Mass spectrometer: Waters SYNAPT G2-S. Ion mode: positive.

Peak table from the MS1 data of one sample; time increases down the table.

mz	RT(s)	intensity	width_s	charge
309.168	221	3.3e2	5	-
303.132	222	4.7e3	4	-
239.139	222	2.3e3	4	-
134.097	222	2.2e3	4	-
176.108	222	1.4e3	5	-
148.112	222	1.2e3	4	-
249.147	222	9.1e2	5	-
211.145	222	6.0e2	3	-
191.143	222	4.4e2	4	-
197.129	222	4.4e2	9	-
173.133	222	4.1e2	15	-
297.167	222	3.4e2	7	-
193.134	222	3.3e2	6	-
109.066	222	3.2e2	7	-
293.136	223	6.7e3	4	1
135.117	223	4.7e3	4	1
153.128	223	4.4e3	5	-
149.133	223	4.3e3	4	-
195.138	223	3.4e3	4	-
206.154	223	3.3e3	4	-
253.143	223	3.3e3	4	-
181.086	223	3.3e3	4	-
217.123	223	2.4e3	4	1
135.081	223	2.0e3	4	-
133.102	223	2.0e3	4	-
193.122	223	1.8e3	4	-
189.128	223	1.6e3	4	1
182.082	223	1.5e3	4	-
207.138	223	1.4e3	4	-
159.117	223	1.3e3	4	-
224.164	223	1.1e3	4	-
195.101	223	1.0e3	5	-
368.150	223	9.7e2	4	-
151.112	223	9.4e2	5	-
107.086	223	8.3e2	5	-
406.083	223	6.5e2	3	-
267.121	223	5.4e2	8	-
163.076	223	5.2e2	7	-
193.086	223	5.2e2	4	-
309.109	223	5.0e2	4	-
323.182	223	4.9e2	4	-
161.133	223	4.1e2	7	-
137.060	223	4.0e2	7	-
123.081	223	3.7e2	9	-
175.112	223	3.0e2	8	-
299.055	224	3.0e3	6	-
210.110	224	1.8e3	6	-
113.986	224	5.1e2	4	-
251.128	224	4.5e2	7	-
257.072	224	3.9e2	21	-
131.086	224	3.7e2	9	-
205.122	224	3.6e2	7	-
147.081	224	3.2e2	12	-
209.117	225	3.2e3	5	-
226.075	225	1.5e3	6	-
286.108	225	1.1e3	5	-
311.143	225	5.7e2	3	-
411.162	225	5.6e2	6	-
149.096	225	5.4e2	13	-
324.042	225	5.1e2	6	-
291.120	225	4.6e2	5	-
203.110	226	3.9e3	5	-
507.113	226	2.8e3	5	-
125.096	226	2.6e3	5	-
277.047	226	1.6e3	20	1
220.137	226	1.1e3	5	-
331.081	226	8.2e2	6	-
396.170	226	5.1e2	7	-
295.152	226	4.5e2	6	-
374.250	226	3.5e2	9	-
335.022	228	2.3e3	15	-
156.065	228	8.6e2	6	-
163.112	228	5.8e2	9	-
473.230	228	3.7e2	6	-
413.996	228	3.2e2	17	-
339.016	228	3.0e2	13	-
238.144	229	9.1e2	4	-
291.156	229	7.3e2	7	-
262.112	229	3.5e2	9	-
167.070	230	2.4e3	4	-
121.065	230	2.1e3	4	-
249.073	230	1.8e3	4	-
251.164	230	1.5e3	6	-
376.269	230	1.2e3	4	-
233.153	230	1.0e3	4	-
215.143	230	4.2e2	4	-
265.038	230	3.9e2	4	-
278.139	230	3.6e2	12	-
265.143	231	1.8e3	4	-
247.133	231	1.4e3	4	-
344.244	231	1.3e3	5	-
370.221	231	9.5e2	4	-
219.138	231	7.4e2	4	-
262.109	231	7.4e2	13	-
223.169	231	6.4e2	4	-
201.127	231	6.3e2	4	-
416.267	231	5.7e2	4	-
286.079	231	4.7e2	13	-
336.026	231	4.2e2	18	-
229.122	231	3.8e2	6	-
